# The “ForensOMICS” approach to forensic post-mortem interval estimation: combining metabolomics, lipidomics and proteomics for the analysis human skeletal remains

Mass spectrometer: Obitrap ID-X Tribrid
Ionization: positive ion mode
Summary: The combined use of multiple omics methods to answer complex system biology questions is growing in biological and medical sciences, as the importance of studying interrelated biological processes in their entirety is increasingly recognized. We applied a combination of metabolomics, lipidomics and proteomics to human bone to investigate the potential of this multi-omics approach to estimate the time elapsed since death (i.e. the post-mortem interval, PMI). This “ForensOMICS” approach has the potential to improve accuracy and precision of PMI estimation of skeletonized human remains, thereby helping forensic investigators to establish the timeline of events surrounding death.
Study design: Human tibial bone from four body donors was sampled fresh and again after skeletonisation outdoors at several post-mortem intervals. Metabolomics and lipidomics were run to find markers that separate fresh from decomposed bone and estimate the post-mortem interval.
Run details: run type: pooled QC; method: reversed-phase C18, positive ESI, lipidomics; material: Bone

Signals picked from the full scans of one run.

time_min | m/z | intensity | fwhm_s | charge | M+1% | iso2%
2.84 | 572.9334 | 6.0e5 | 7 | - | - | -
2.84 | 599.3798 | 5.4e5 | 6 | 2 | 61 | -
2.84 | 828.0894 | 5.2e5 | 7 | - | - | -
2.84 | 625.7282 | 5.1e5 | 6 | 3 | 84 | -
2.84 | 841.5237 | 5.0e5 | 9 | - | - | -
2.87 | 556.4415 | 2.1e6 | 3 | - | - | -
2.87 | 821.5692 | 2.1e6 | 3 | 2 | 95 | -
2.87 | 600.4679 | 1.9e6 | 8 | - | - | -
2.87 | 644.4939 | 1.8e6 | 3 | 1 | 45 | -
2.87 | 496.4211 | 1.6e6 | 3 | 1 | 41 | -
2.87 | 476.3066 | 1.5e6 | 2 | - | - | -
2.87 | 688.5202 | 1.4e6 | 3 | 1 | 37 | -
2.87 | 527.4346 | 1.4e6 | 2 | - | - | -
2.87 | 790.5880 | 1.4e6 | 3 | - | - | -
2.87 | 843.5826 | 1.4e6 | 10 | 2 | 95 | -
2.87 | 571.4607 | 1.4e6 | 3 | 1 | 30 | -
2.87 | 510.4364 | 1.3e6 | 2 | 1 | 26 | -
2.87 | 452.3949 | 1.3e6 | 2 | - | - | -
2.87 | 382.3323 | 1.3e6 | 4 | 1 | 23 | -
2.87 | 866.0967 | 1.1e6 | 3 | - | - | -
2.87 | 377.3266 | 1.1e6 | 3 | - | - | -
2.87 | 887.6085 | 1.1e6 | 3 | 2 | 73 | -
2.87 | 378.3584 | 1.0e6 | 7 | - | - | -
2.87 | 665.4189 | 1.0e6 | 2 | - | - | -
2.87 | 638.9728 | 1.0e6 | 7 | - | - | -
2.87 | 805.5744 | 1.0e6 | 2 | 2 | 76 | -
2.87 | 540.4105 | 9.9e5 | 2 | - | - | -
2.87 | 709.4453 | 9.7e5 | 3 | 2 | 120 | -
2.87 | 520.3328 | 9.7e5 | 2 | - | - | -
2.87 | 400.3790 | 9.7e5 | 4 | 1 | 41 | -
2.87 | 583.0755 | 9.6e5 | 9 | - | - | -
2.87 | 483.4087 | 9.3e5 | 3 | - | - | -
2.87 | 524.7088 | 9.3e5 | 3 | - | - | -
2.87 | 369.3846 | 9.1e5 | 3 | 1 | 40 | -
2.87 | 643.4060 | 8.6e5 | 8 | 2 | 58 | -
2.87 | 621.8943 | 8.2e5 | 2 | - | - | -
2.87 | 728.5879 | 8.2e5 | 3 | 1 | 41 | -
2.87 | 483.8785 | 8.2e5 | 3 | - | - | -
2.87 | 762.0504 | 8.0e5 | 2 | - | - | -
2.87 | 735.0215 | 7.7e5 | 3 | - | - | -
